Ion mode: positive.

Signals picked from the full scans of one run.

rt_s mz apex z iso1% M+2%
179 581.283 6.4e3 - - -
179 360.212 6.2e3 - - -
179 607.785 6.1e3 - - -
179 370.575 5.6e3 - - -
179 655.331 5.5e3 - - -
179 611.970 5.2e3 - - -
179 469.863 4.6e3 - - -
179 717.789 4.4e3 - - -
179 624.311 4.1e3 - - -
179 634.318 4.1e3 - - -
179 842.416 3.8e3 - - -
180 561.788 1.3e4 2 41 -
180 652.320 1.1e4 3 92 -
180 332.217 1.0e4 - - -
180 555.960 1.0e4 - - -
180 684.815 8.4e3 2 80 -
180 673.937 7.6e3 - - -
180 201.123 7.3e3 - - -
180 678.347 4.9e3 - - -
180 431.250 4.7e3 - - -
180 403.206 4.6e3 - - -
180 486.250 4.3e3 - - -
180 499.228 4.0e3 - - -
180 307.678 3.8e3 - - -
180 648.328 3.7e3 - - -
180 561.539 9.8e3 2 75 -
180 644.346 6.7e3 2 88 -
180 702.696 6.3e3 3 99 -
180 658.343 5.9e3 - - -
180 674.343 5.8e3 - - -
180 748.372 5.0e3 - - -
180 614.320 4.7e3 - - -
180 183.185 4.6e3 - - -
180 348.646 4.1e3 - - -
180 342.238 1.2e4 1 22 -
180 616.996 7.6e3 3 80 -
180 364.223 7.1e3 - - -
180 691.326 6.3e3 - - -
180 608.295 5.0e3 - - -
180 239.966 4.5e3 - - -
181 460.232 4.4e3 - - -
181 365.144 4.3e3 - - -
181 198.942 1.4e4 - - -
181 194.156 9.3e3 - - -
181 280.100 8.5e3 - - -
181 151.035 7.4e3 - - -
181 273.955 6.6e3 - - -
181 501.597 1.2e4 - - -
181 743.915 6.5e3 2 67 -
181 563.535 5.8e3 - - -
181 635.313 4.7e3 - - -
181 352.832 4.6e3 3 52 -
181 626.306 4.6e3 - - -
181 774.428 4.3e3 - - -
181 674.543 4.2e3 - - -
181 408.247 4.1e3 - - -
182 832.926 1.8e4 2 64 -
182 498.775 1.7e4 2 49 -
182 833.178 1.6e4 - - -
182 345.502 1.3e4 3 50 -
182 531.752 1.3e4 2 58 -
182 667.146 1.3e4 - - -
182 783.852 1.1e4 2 80 -
182 509.764 8.3e3 - - -
182 667.343 6.3e3 - - -
182 996.552 6.2e3 1 55 -
182 437.701 5.8e3 - - -
182 528.741 5.7e3 - - -
182 833.681 5.2e3 - - -
182 652.029 5.2e3 - - -
182 617.594 5.1e3 - - -
182 604.293 4.3e3 - - -
182 535.553 4.2e3 - - -
182 488.269 1.9e4 1 26 -
182 531.745 1.4e4 2 56 -
182 547.772 7.7e3 - - -
182 495.215 6.7e3 - - -
182 652.353 5.6e3 - - -
182 608.383 4.9e3 - - -
182 496.730 3.9e3 - - -
182 951.468 3.7e3 1 74 -
182 482.228 1.7e4 2 48 -
182 553.949 1.2e4 3 86 -
182 463.259 1.2e4 2 54 -
182 454.262 8.9e3 - - -
182 925.506 7.6e3 1 51 -
182 263.613 5.1e3 - - -
182 321.824 5.0e3 3 45 -
182 364.632 4.1e3 - - -
182 616.820 3.9e3 - - -
183 274.137 2.3e4 2 30 -
183 547.264 6.9e3 - - -
183 605.012 6.7e3 - - -
183 566.264 4.7e3 - - -
183 651.327 4.4e3 - - -
183 605.680 3.7e3 - - -
183 527.762 1.7e4 - - -
183 454.011 7.3e3 - - -
183 703.843 4.6e3 - - -
183 602.333 4.5e3 - - -
